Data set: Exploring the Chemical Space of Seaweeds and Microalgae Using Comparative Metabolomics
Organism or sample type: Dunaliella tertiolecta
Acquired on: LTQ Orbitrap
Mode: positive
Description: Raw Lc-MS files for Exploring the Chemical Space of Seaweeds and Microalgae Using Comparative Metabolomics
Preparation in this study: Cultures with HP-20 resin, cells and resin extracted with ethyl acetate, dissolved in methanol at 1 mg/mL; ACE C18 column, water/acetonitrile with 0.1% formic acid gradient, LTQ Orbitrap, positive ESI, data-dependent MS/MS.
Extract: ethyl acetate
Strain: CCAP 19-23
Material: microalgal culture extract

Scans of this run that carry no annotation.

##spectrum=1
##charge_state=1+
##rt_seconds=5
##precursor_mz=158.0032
50.9923 [38]; 52.0197 [42]; 60.0072 [40]; 68.0976 [43]; 77.9978 [44];
97.0076 [131]; 98.9030 [43]; 98.9052 [44]; 103.0322 [46]; 106.9921 [319];
116.1278 [43]; 125.0027 [189]; 146.0168 [44]; 158.0027 [1000]

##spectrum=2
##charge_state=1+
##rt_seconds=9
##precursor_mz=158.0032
77.9300 [53]; 78.9308 [51]; 78.9969 [84]; 80.8735 [52]; 91.8849 [45];
97.0077 [163]; 106.9921 [264]; 125.0026 [212]; 126.1260 [53]; 130.0083 [74];
151.9488 [48]; 158.0028 [1000]

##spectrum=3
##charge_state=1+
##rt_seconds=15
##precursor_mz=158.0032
65.9234 [39]; 78.9970 [89]; 86.1014 [39]; 97.0076 [156]; 106.9920 [293];
111.9688 [48]; 125.0025 [183]; 125.8446 [46]; 149.1122 [47]; 158.0027 [1000]

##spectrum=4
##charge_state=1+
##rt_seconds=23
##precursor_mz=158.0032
59.9685 [44]; 64.0502 [44]; 66.9545 [42]; 71.9286 [44]; 77.1053 [45];
78.9971 [85]; 95.9599 [47]; 97.0077 [141]; 100.9793 [52]; 106.9919 [219];
118.8893 [41]; 125.0026 [131]; 158.0027 [1000]

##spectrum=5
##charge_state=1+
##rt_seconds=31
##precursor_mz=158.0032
55.0802 [46]; 60.9831 [38]; 70.9813 [50]; 73.9109 [44]; 74.9540 [42];
78.9972 [61]; 83.9635 [46]; 87.0289 [43]; 97.0073 [122]; 98.8646 [46];
104.0751 [47]; 106.9921 [267]; 111.9340 [44]; 125.0027 [160]; 130.0083 [58];
132.1444 [52]; 149.1839 [51]; 158.0028 [1000]

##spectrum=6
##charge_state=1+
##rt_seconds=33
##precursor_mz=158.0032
57.9071 [50]; 72.9388 [54]; 78.0566 [61]; 78.9970 [75]; 89.8860 [54];
97.0078 [133]; 99.8937 [57]; 106.9921 [239]; 114.8877 [52]; 121.9879 [49];
125.0027 [186]; 142.9916 [54]; 158.0027 [1000]

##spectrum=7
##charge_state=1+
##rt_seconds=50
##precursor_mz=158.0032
57.9537 [54]; 66.9856 [56]; 67.0934 [57]; 68.9468 [61]; 73.0117 [63];
92.0289 [56]; 93.9628 [59]; 97.0076 [102]; 99.0133 [62]; 106.9918 [238];
118.1132 [79]; 125.0027 [159]; 128.8899 [54]; 130.9763 [54]; 147.1564 [71];
158.0029 [1000]

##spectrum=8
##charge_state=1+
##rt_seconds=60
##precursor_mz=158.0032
53.9712 [50]; 66.8965 [49]; 66.9884 [45]; 77.9734 [44]; 78.9971 [78];
79.9567 [47]; 79.9681 [44]; 97.0076 [135]; 106.9920 [265]; 125.0026 [143];
142.1330 [48]; 143.8226 [72]; 158.0027 [1000]

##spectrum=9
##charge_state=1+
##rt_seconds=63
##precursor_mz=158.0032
71.0171 [55]; 82.9761 [44]; 89.0481 [48]; 90.0215 [46]; 97.0076 [164];
106.9920 [204]; 124.0371 [49]; 125.0026 [194]; 125.8574 [52]; 135.9141 [44];
143.8163 [65]; 153.9867 [56]; 158.0028 [1000]

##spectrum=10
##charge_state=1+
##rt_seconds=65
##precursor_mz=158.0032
61.9943 [46]; 71.0167 [45]; 78.9971 [84]; 87.8856 [42]; 97.0077 [101];
106.9921 [274]; 113.0909 [53]; 118.9439 [43]; 125.0028 [112]; 126.0705 [42];
133.0250 [42]; 146.1843 [56]; 158.0029 [1000]

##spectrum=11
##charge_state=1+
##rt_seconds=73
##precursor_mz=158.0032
51.9598 [42]; 53.9672 [48]; 65.9566 [49]; 69.9589 [41]; 74.9827 [46];
75.9537 [46]; 96.0148 [43]; 97.0077 [113]; 97.1053 [49]; 102.0510 [47];
106.9920 [247]; 123.9868 [44]; 125.0026 [156]; 137.8488 [49]; 146.8941 [47];
158.0027 [1000]

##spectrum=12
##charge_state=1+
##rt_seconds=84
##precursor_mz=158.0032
56.9774 [48]; 71.0167 [60]; 93.8859 [56]; 96.0885 [47]; 97.0077 [133];
104.9452 [50]; 105.9614 [46]; 106.9920 [274]; 125.0025 [175]; 130.0079 [83];
139.9416 [51]; 139.9487 [57]; 143.8812 [53]; 158.0027 [1000]

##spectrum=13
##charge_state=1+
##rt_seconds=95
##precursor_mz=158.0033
54.0455 [55]; 78.9386 [50]; 82.9542 [51]; 84.9082 [54]; 97.0078 [134];
98.0082 [54]; 106.9920 [269]; 114.9332 [51]; 114.9902 [60]; 118.0863 [63];
125.0024 [147]; 151.8078 [56]; 158.0029 [1000]

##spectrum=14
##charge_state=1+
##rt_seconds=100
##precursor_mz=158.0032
52.0634 [44]; 53.0429 [53]; 65.9917 [50]; 78.9971 [86]; 97.0077 [166];
106.9920 [276]; 125.0027 [128]; 158.0028 [1000]

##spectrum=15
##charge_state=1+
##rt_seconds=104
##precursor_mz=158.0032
57.0516 [41]; 97.0076 [146]; 106.9920 [235]; 110.9391 [49]; 125.0027 [201];
125.8547 [59]; 127.1412 [51]; 147.1062 [50]; 154.1824 [48]; 158.0028 [1000]

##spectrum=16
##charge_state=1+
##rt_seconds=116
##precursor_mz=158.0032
64.9088 [56]; 78.9972 [96]; 84.0089 [65]; 97.0077 [163]; 105.9235 [51];
106.9921 [243]; 108.9349 [52]; 112.9946 [58]; 119.0707 [58]; 125.0026 [182];
125.8466 [67]; 145.0381 [48]; 158.0028 [1000]

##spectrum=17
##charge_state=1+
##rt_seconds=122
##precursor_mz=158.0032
76.0974 [55]; 78.8730 [47]; 79.9341 [55]; 97.0076 [155]; 106.9920 [246];
107.9788 [59]; 115.1502 [58]; 125.0026 [170]; 130.0078 [65]; 158.0028 [1000]

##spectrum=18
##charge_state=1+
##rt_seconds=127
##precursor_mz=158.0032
51.0397 [57]; 78.9971 [128]; 95.1279 [56]; 97.0076 [115]; 106.9920 [244];
125.0025 [174]; 136.9385 [54]; 151.0786 [63]; 158.0028 [1000]

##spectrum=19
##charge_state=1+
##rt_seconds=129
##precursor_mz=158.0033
54.9573 [47]; 78.9969 [82]; 85.0724 [49]; 85.9565 [52]; 88.0702 [52];
95.1295 [49]; 97.0076 [134]; 106.9919 [311]; 125.0025 [158]; 125.8460 [78];
158.0028 [1000]

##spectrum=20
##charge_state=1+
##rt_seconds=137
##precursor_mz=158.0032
51.0665 [68]; 56.9829 [59]; 59.9812 [49]; 65.0324 [62]; 74.9640 [60];
78.8844 [62]; 78.9969 [82]; 85.0742 [56]; 97.0075 [167]; 106.9921 [235];
125.0027 [176]; 132.9695 [59]; 135.1087 [51]; 154.1380 [60]; 158.0028 [1000]

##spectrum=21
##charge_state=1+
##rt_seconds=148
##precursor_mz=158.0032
60.0736 [62]; 70.0248 [52]; 78.9001 [56]; 78.9973 [71]; 97.0077 [114];
106.9919 [217]; 111.9109 [56]; 125.0029 [131]; 158.0028 [1000]

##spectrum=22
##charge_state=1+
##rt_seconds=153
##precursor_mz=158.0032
53.0428 [45]; 56.0373 [49]; 58.9954 [61]; 70.0293 [46]; 74.9594 [53];
81.0230 [51]; 86.9836 [62]; 106.9921 [227]; 118.1084 [58]; 124.9711 [50];
125.0027 [114]; 158.0028 [1000]

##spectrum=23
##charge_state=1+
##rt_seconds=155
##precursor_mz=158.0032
53.9910 [51]; 65.9180 [52]; 66.9181 [53]; 71.0174 [68]; 78.9970 [104];
92.0543 [52]; 92.0721 [65]; 96.9592 [52]; 97.0075 [149]; 97.0947 [49];
106.9922 [224]; 111.9285 [56]; 114.8481 [54]; 114.9440 [48]; 125.0027 [164];
146.1341 [80]; 158.0027 [1000]

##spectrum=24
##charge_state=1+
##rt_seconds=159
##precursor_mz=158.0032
61.0814 [54]; 64.9992 [60]; 69.0368 [49]; 70.0103 [52]; 76.9657 [50];
78.8941 [61]; 80.8877 [51]; 91.9675 [53]; 97.0076 [130]; 106.9920 [252];
108.0992 [49]; 125.0027 [216]; 126.8895 [55]; 130.0083 [76]; 131.1115 [51];
151.8265 [55]; 155.8671 [59]; 158.0028 [1000]

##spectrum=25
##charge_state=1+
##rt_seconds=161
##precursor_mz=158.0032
58.9219 [44]; 66.9343 [51]; 68.8790 [50]; 97.0077 [118]; 97.1070 [55];
106.9921 [247]; 109.0987 [50]; 121.9440 [53]; 125.0025 [146]; 158.0027 [1000]

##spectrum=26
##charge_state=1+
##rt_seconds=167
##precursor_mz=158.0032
69.0020 [50]; 80.9251 [50]; 82.1054 [49]; 97.0076 [155]; 104.9182 [54];
106.9921 [244]; 125.0023 [156]; 158.0028 [1000]

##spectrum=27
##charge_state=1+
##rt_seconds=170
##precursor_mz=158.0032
50.9663 [51]; 52.0298 [52]; 92.1049 [53]; 97.0076 [111]; 99.9406 [63];
106.9919 [232]; 124.8941 [61]; 125.0026 [218]; 143.8215 [71]; 153.0143 [62];
158.0028 [1000]

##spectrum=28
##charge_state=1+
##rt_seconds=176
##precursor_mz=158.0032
53.0448 [55]; 59.0245 [52]; 69.9697 [58]; 70.0090 [57]; 75.8864 [57];
96.9905 [55]; 97.0078 [73]; 102.0026 [65]; 103.8567 [51]; 106.9921 [192];
108.1204 [57]; 115.9210 [52]; 125.0025 [195]; 129.9193 [54]; 137.8401 [55];
143.8233 [73]; 155.1487 [63]; 158.0028 [1000]

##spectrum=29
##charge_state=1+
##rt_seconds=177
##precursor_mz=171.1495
64.0580 [74]; 89.0711 [118]; 108.0263 [62]; 112.8910 [59]; 118.9961 [61];
136.1284 [64]; 143.8277 [106]; 171.1491 [1000]

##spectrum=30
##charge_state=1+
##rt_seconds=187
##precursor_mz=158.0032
57.0749 [77]; 62.8915 [58]; 75.9362 [67]; 84.0060 [69]; 96.8807 [66];
97.0074 [96]; 106.9920 [338]; 112.9348 [52]; 120.9014 [67]; 125.0024 [150];
126.0626 [66]; 134.0341 [68]; 134.1094 [68]; 138.9764 [60]; 140.9277 [58];
149.8521 [61]; 158.0028 [1000]

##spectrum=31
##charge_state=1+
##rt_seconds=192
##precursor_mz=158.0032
55.9883 [59]; 88.8826 [75]; 90.0340 [58]; 95.0796 [57]; 97.0078 [118];
106.9921 [216]; 111.8805 [63]; 125.0026 [128]; 137.1395 [58]; 143.8173 [68];
158.0028 [1000]

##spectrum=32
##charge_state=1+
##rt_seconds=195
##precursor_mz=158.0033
53.9260 [61]; 62.9106 [54]; 68.9530 [63]; 81.0139 [59]; 89.0271 [57];
91.1245 [51]; 93.8808 [59]; 97.0076 [153]; 106.9921 [296]; 125.0024 [191];
125.8592 [54]; 143.8181 [71]; 151.0681 [70]; 158.0027 [1000]

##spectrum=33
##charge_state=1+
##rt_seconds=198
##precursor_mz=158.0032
57.9367 [55]; 64.9176 [54]; 67.0611 [55]; 78.9970 [67]; 87.0432 [62];
91.0713 [49]; 97.0078 [121]; 105.1201 [45]; 106.9920 [308]; 125.0027 [156];
125.8641 [67]; 158.0029 [1000]

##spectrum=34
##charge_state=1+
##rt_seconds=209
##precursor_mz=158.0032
71.0165 [65]; 96.9668 [53]; 97.0078 [121]; 106.1438 [53]; 106.9921 [279];
114.1452 [55]; 118.9352 [55]; 119.8512 [56]; 125.0026 [162]; 147.0538 [58];
158.0027 [1000]

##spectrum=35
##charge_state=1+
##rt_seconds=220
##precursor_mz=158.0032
59.9300 [64]; 60.9706 [67]; 71.0166 [82]; 97.0077 [150]; 103.9435 [78];
106.9921 [269]; 125.0026 [194]; 128.1478 [72]; 143.8107 [82]; 158.0029 [1000]

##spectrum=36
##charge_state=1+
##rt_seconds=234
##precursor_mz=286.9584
77.9360 [74]; 91.0038 [69]; 98.9838 [102]; 124.9997 [201]; 160.9764 [177];
162.9737 [69]; 176.8531 [72]; 186.9923 [150]; 195.0873 [96]; 202.8717 [67];
204.7578 [497]; 222.9687 [427]; 224.9656 [1000]; 258.1212 [75]; 258.2490 [88];
274.2603 [91]; 284.0669 [257]; 286.9582 [90]

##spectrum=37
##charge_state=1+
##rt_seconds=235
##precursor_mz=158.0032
59.9044 [50]; 62.0787 [55]; 97.0079 [120]; 106.9920 [199]; 114.8751 [51];
125.0024 [156]; 142.0540 [53]; 149.9975 [66]; 158.0027 [1000]

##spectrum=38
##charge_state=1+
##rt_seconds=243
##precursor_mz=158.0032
53.9382 [60]; 58.9169 [69]; 67.0493 [54]; 67.0916 [54]; 90.0466 [54];
92.8613 [60]; 106.9921 [215]; 107.0188 [54]; 113.0593 [61]; 122.0909 [62];
125.0026 [151]; 158.0027 [1000]

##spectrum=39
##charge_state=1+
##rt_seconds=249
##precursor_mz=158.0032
54.0032 [55]; 70.0080 [83]; 71.8831 [55]; 97.0075 [116]; 106.9921 [258];
125.0027 [123]; 143.8259 [72]; 158.0028 [1000]

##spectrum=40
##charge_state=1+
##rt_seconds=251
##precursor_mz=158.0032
60.0114 [58]; 64.8927 [55]; 71.0168 [77]; 71.0916 [58]; 74.1076 [63];
77.8813 [62]; 77.9404 [61]; 81.9433 [55]; 97.0075 [135]; 106.9921 [224];
125.0029 [152]; 128.0868 [59]; 158.0028 [1000]

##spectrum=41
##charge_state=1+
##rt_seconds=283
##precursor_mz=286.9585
125.0000 [200]; 125.8988 [73]; 160.9762 [182]; 161.1902 [96]; 162.9733 [106];
183.0848 [91]; 184.8177 [70]; 186.9925 [117]; 195.0875 [87]; 198.9982 [103];
222.9688 [438]; 224.9657 [1000]; 243.1825 [72]; 258.1655 [82]; 258.1943 [99];
258.2190 [80]; 274.2733 [71]; 284.0665 [264]

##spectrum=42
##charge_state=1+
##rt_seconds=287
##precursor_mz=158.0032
78.9971 [115]; 97.0077 [163]; 98.9576 [58]; 106.9922 [226]; 119.9497 [62];
125.0029 [148]; 131.8391 [64]; 143.8239 [69]; 158.0028 [1000]

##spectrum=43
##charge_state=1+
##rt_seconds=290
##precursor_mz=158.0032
55.9204 [58]; 58.0499 [51]; 71.0167 [66]; 83.9297 [65]; 85.0360 [77];
97.0075 [104]; 106.9922 [227]; 125.0028 [148]; 154.0192 [61]; 158.0029 [1000]

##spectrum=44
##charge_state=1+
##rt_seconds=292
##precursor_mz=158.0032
55.0718 [61]; 56.9373 [76]; 59.9444 [66]; 97.0079 [98]; 106.9920 [199];
108.9443 [71]; 113.8827 [87]; 116.1530 [65]; 124.8877 [64]; 125.0027 [167];
125.8634 [77]; 131.9809 [67]; 143.8218 [85]; 158.0029 [1000]

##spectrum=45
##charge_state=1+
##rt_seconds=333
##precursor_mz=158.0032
52.0117 [58]; 53.9124 [53]; 97.0078 [137]; 106.9921 [226]; 125.0024 [143];
158.0028 [1000]

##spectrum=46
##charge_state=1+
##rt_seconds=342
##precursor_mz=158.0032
52.9421 [54]; 63.9683 [54]; 72.9423 [65]; 86.0597 [76]; 106.9920 [217];
152.8994 [63]; 155.0751 [69]; 158.0028 [1000]

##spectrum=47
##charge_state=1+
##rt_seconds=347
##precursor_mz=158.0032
61.0077 [61]; 71.0167 [79]; 77.9517 [60]; 81.0412 [59]; 97.0077 [97];
100.8616 [60]; 106.1397 [56]; 106.9919 [181]; 125.0027 [110]; 137.8703 [67];
158.0027 [1000]

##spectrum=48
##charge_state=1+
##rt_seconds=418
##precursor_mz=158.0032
56.9311 [58]; 62.9347 [52]; 106.9922 [199]; 107.1189 [66]; 113.9864 [70];
118.1066 [70]; 125.0024 [206]; 125.8496 [84]; 130.0697 [62]; 158.0029 [1000]

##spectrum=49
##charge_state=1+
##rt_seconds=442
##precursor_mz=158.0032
63.8934 [56]; 64.0220 [58]; 106.9918 [147]; 125.0027 [116]; 127.8735 [84];
142.1144 [59]; 158.0028 [1000]

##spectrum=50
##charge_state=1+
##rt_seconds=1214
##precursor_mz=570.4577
161.1924 [82]; 199.0026 [97]; 201.2558 [95]; 204.8328 [71]; 249.8727 [71];
251.8619 [74]; 257.0107 [67]; 284.0665 [213]; 300.3017 [64]; 328.9631 [88];
335.0074 [86]; 337.0764 [71]; 371.2267 [1000]; 373.2659 [98]; 391.2827 [239];
418.4695 [81]; 447.7558 [71]; 537.5044 [69]

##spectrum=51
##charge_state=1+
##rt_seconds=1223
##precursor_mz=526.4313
176.1780 [54]; 191.9142 [63]; 199.0014 [63]; 204.7744 [51]; 204.8378 [55];
251.8625 [51]; 258.1424 [64]; 258.1872 [67]; 274.2466 [57]; 284.0668 [162];
323.3123 [53]; 327.2007 [1000]; 335.0273 [50]; 373.2809 [81]; 387.4003 [54];
391.2831 [225]; 460.6942 [50]; 472.4331 [75]

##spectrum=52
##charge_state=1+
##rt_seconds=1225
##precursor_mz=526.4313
153.9502 [60]; 157.9349 [52]; 167.8751 [51]; 204.7672 [53]; 222.0943 [54];
258.0956 [71]; 258.1327 [59]; 274.2680 [67]; 283.7532 [53]; 284.0669 [187];
327.2008 [1000]; 327.3470 [56]; 362.3619 [66]; 472.4715 [71]; 481.3287 [54];
485.0765 [48]; 490.3918 [62]; 510.2769 [50]

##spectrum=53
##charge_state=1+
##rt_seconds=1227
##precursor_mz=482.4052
203.0929 [61]; 204.7620 [87]; 204.8358 [100]; 249.8903 [113]; 258.1172 [77];
258.1312 [111]; 269.9080 [61]; 283.1746 [1000]; 284.0675 [227]; 302.3698 [71];
303.8857 [59]; 328.9552 [69]; 333.1817 [70]; 349.0560 [54]; 361.9557 [57];
373.2865 [81]; 449.2365 [59]; 472.4474 [91]

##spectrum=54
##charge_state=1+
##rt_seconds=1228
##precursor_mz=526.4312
190.1043 [60]; 190.2343 [61]; 198.9983 [104]; 204.8368 [94]; 209.9925 [63];
258.1138 [98]; 258.1242 [74]; 258.1912 [78]; 271.8320 [61]; 278.1516 [59];
284.0667 [254]; 327.2008 [1000]; 328.9582 [99]; 390.7803 [65]; 391.2835 [315];
428.0149 [64]; 472.4865 [82]; 501.5521 [67]

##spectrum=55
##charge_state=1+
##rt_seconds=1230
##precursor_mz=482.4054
258.0996 [56]; 258.1202 [81]; 258.1417 [56]; 258.1834 [51]; 273.9216 [52];
283.1745 [1000]; 284.0663 [183]; 289.6796 [53]; 302.3770 [54]; 316.2920 [52];
341.9464 [53]; 384.0707 [61]; 418.5138 [67]; 428.2938 [49]; 431.6777 [52];
436.7671 [59]; 460.0349 [60]; 472.4659 [102]

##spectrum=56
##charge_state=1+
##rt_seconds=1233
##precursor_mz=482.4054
132.0494 [78]; 159.0709 [50]; 191.1536 [45]; 204.7566 [354]; 232.7587 [51];
251.8851 [73]; 257.9270 [55]; 258.0092 [57]; 258.2560 [63]; 283.1745 [1000];
284.0670 [178]; 328.9928 [70]; 335.0316 [55]; 338.1398 [48]; 360.4013 [52];
388.9558 [44]; 391.2825 [210]; 418.4921 [77]

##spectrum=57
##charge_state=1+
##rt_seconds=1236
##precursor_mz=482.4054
143.8184 [57]; 161.2079 [58]; 161.2111 [57]; 165.9141 [58]; 204.8407 [62];
214.0743 [56]; 251.8859 [75]; 258.1322 [54]; 258.1717 [65]; 268.7704 [67];
283.1747 [1000]; 284.0667 [190]; 288.8558 [55]; 323.8275 [58]; 335.0460 [63];
391.2838 [165]; 472.4682 [82]; 479.7432 [55]

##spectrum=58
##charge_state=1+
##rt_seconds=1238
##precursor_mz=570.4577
195.0263 [66]; 204.8345 [74]; 258.0366 [72]; 258.1157 [58]; 258.2286 [62];
258.2614 [58]; 284.0663 [194]; 302.3691 [74]; 328.9915 [81]; 335.0369 [63];
371.2269 [1000]; 381.7437 [58]; 391.2836 [195]; 398.0883 [57]; 418.5036 [84];
427.0537 [58]; 472.4535 [85]; 537.5502 [66]

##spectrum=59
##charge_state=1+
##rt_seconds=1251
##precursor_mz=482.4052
161.2063 [56]; 204.7560 [312]; 205.9939 [50]; 248.0417 [48]; 251.8856 [84];
257.2476 [56]; 258.1500 [57]; 258.1742 [81]; 274.2800 [71]; 283.1758 [1000];
284.0681 [173]; 328.9937 [81]; 373.3279 [61]; 391.2843 [289]; 433.4312 [55];
433.4590 [49]; 472.4898 [76]; 474.1680 [52]

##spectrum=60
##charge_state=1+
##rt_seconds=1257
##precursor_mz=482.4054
136.9014 [52]; 174.0085 [51]; 181.2084 [53]; 196.1367 [53]; 249.9019 [59];
258.1654 [65]; 258.2011 [63]; 258.2655 [64]; 283.1744 [1000]; 283.9541 [58];
284.0664 [176]; 302.8929 [43]; 312.8551 [47]; 335.0510 [69]; 336.8754 [56];
390.2608 [53]

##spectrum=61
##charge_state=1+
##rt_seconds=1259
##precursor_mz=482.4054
199.0392 [61]; 200.7827 [67]; 204.8354 [109]; 218.9620 [63]; 249.9053 [63];
251.9079 [68]; 258.1572 [72]; 258.1737 [78]; 283.1745 [1000]; 284.0662 [226];
340.8722 [62]; 391.2833 [260]; 403.4039 [65]; 411.9202 [60]; 414.7690 [69];
429.7663 [71]; 449.8008 [61]; 472.4778 [72]

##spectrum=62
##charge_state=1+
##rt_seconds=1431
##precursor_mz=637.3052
187.0705 [54]; 249.8700 [83]; 251.9375 [71]; 258.1667 [82]; 258.2482 [68];
274.2314 [65]; 284.0671 [193]; 349.3402 [58]; 373.2617 [64]; 391.2830 [199];
418.4647 [74]; 421.7572 [58]; 472.4076 [77]; 525.1794 [196]; 537.4816 [55];
541.8882 [54]; 581.2408 [1000]; 608.2045 [60]

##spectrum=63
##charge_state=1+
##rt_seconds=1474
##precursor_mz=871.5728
258.2629 [38]; 274.2606 [44]; 284.0661 [103]; 329.0118 [42]; 332.2057 [32];
335.0356 [31]; 391.2836 [87]; 418.5046 [39]; 472.4529 [35]; 537.5418 [45];
593.2741 [148]; 644.8694 [38]; 697.5602 [31]; 715.6711 [37]; 839.9142 [34];
840.8259 [36]; 862.3375 [33]; 871.5710 [1000]

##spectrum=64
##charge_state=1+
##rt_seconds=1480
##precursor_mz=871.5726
249.9082 [50]; 251.9039 [55]; 258.1558 [36]; 284.0661 [110]; 326.1292 [38];
329.0165 [45]; 335.0603 [37]; 383.8565 [41]; 391.2832 [128]; 472.4860 [61];
537.5812 [39]; 554.0999 [36]; 593.2747 [151]; 644.8743 [96]; 653.4318 [43];
805.2644 [53]; 850.7969 [36]; 871.5703 [1000]

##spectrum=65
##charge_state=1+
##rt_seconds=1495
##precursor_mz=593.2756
204.7582 [318]; 255.9388 [45]; 258.1226 [61]; 261.1408 [44]; 284.0666 [163];
328.9999 [62]; 391.2828 [170]; 417.5101 [47]; 418.4700 [55]; 437.8632 [45];
468.4335 [52]; 470.9041 [49]; 472.4149 [57]; 510.5385 [44]; 533.2537 [1000];
560.0287 [45]; 580.3481 [47]; 593.2745 [856]

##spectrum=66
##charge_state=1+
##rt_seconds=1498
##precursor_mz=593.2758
175.2028 [44]; 204.8406 [72]; 249.8633 [41]; 251.8981 [42]; 258.0333 [42];
258.2091 [45]; 284.0667 [128]; 316.8158 [39]; 329.0107 [40]; 334.9989 [48];
373.2566 [65]; 391.2833 [109]; 418.4577 [55]; 435.6593 [41]; 472.4004 [75];
533.2534 [1000]; 586.6914 [47]; 593.2744 [871]

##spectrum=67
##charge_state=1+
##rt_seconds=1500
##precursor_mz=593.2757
152.9008 [61]; 178.8821 [49]; 204.8408 [66]; 216.8631 [48]; 249.8913 [57];
258.1900 [61]; 284.0668 [174]; 302.3697 [64]; 383.7668 [48]; 391.2840 [137];
418.5044 [84]; 434.9200 [48]; 447.8154 [50]; 520.4894 [50]; 533.2535 [1000];
537.5450 [66]; 542.7941 [48]; 593.2742 [812]

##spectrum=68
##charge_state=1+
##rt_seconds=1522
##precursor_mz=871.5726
257.9873 [53]; 258.2808 [53]; 274.2646 [55]; 284.0665 [170]; 389.6641 [53];
391.2844 [184]; 442.8686 [49]; 472.4632 [109]; 520.1970 [49]; 593.2748 [242];
644.8133 [64]; 786.0403 [51]; 799.7659 [49]; 805.2763 [84]; 840.8041 [64];
856.7465 [50]; 861.7914 [66]; 871.5701 [1000]

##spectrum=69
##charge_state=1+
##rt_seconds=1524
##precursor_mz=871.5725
251.8906 [82]; 257.0630 [58]; 258.1371 [50]; 258.1787 [58]; 258.1834 [60];
258.2868 [50]; 284.0667 [161]; 391.2837 [158]; 447.8064 [58]; 537.5078 [82];
559.0800 [57]; 593.2752 [129]; 644.8383 [83]; 675.6210 [54]; 709.4890 [50];
722.8515 [56]; 839.9952 [51]; 871.5701 [1000]

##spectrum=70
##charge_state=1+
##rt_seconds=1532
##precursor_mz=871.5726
249.8957 [51]; 256.8629 [51]; 258.1775 [55]; 274.2588 [60]; 284.0667 [157];
302.3723 [51]; 329.0242 [64]; 335.0364 [58]; 373.2964 [58]; 391.2836 [136];
418.5086 [85]; 593.2758 [146]; 644.8837 [121]; 715.6637 [63]; 805.2668 [77];
819.0325 [51]; 839.9219 [54]; 871.5707 [1000]

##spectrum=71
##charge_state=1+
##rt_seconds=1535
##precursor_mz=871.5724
258.0845 [49]; 258.1332 [62]; 258.2373 [70]; 262.0370 [48]; 268.0505 [50];
284.0665 [167]; 284.2122 [54]; 302.3705 [63]; 329.0109 [51]; 373.2937 [60];
391.2833 [135]; 422.1250 [54]; 533.2576 [51]; 593.2742 [118]; 644.8593 [107];
840.8126 [51]; 842.7227 [49]; 871.5704 [1000]

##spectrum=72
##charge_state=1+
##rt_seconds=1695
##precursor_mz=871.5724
257.9045 [290]; 258.1487 [384]; 276.9815 [328]; 284.0670 [1000]; 328.9824 [369];
391.2824 [474]; 449.1422 [278]; 464.2040 [309]; 472.4828 [280]; 584.7542 [305];
593.2751 [485]; 594.2778 [956]; 612.3587 [298]; 644.8027 [459]; 705.6229 [296];
748.1391 [367]; 805.3117 [558]; 839.9615 [474]

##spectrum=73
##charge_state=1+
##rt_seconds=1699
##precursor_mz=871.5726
284.0667 [838]; 323.0991 [210]; 335.2930 [244]; 376.0916 [218]; 391.2840 [369];
423.9782 [220]; 472.4631 [227]; 505.9061 [225]; 526.2920 [228]; 537.5576 [343];
580.4078 [234]; 593.2753 [319]; 594.2764 [1000]; 644.8208 [355]; 717.6702 [219];
747.9072 [274]; 764.4747 [221]; 805.3029 [324]

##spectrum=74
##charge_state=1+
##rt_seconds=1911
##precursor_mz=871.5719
258.1346 [356]; 284.0661 [1000]; 329.0355 [335]; 403.3219 [308]; 418.4880 [437];
447.8504 [287]; 485.7431 [299]; 537.5216 [459]; 546.4147 [296]; 552.1897 [311];
577.1257 [310]; 593.2710 [531]; 594.2737 [835]; 626.3378 [292]; 644.9063 [429];
708.4171 [328]; 805.4239 [373]; 851.1800 [322]
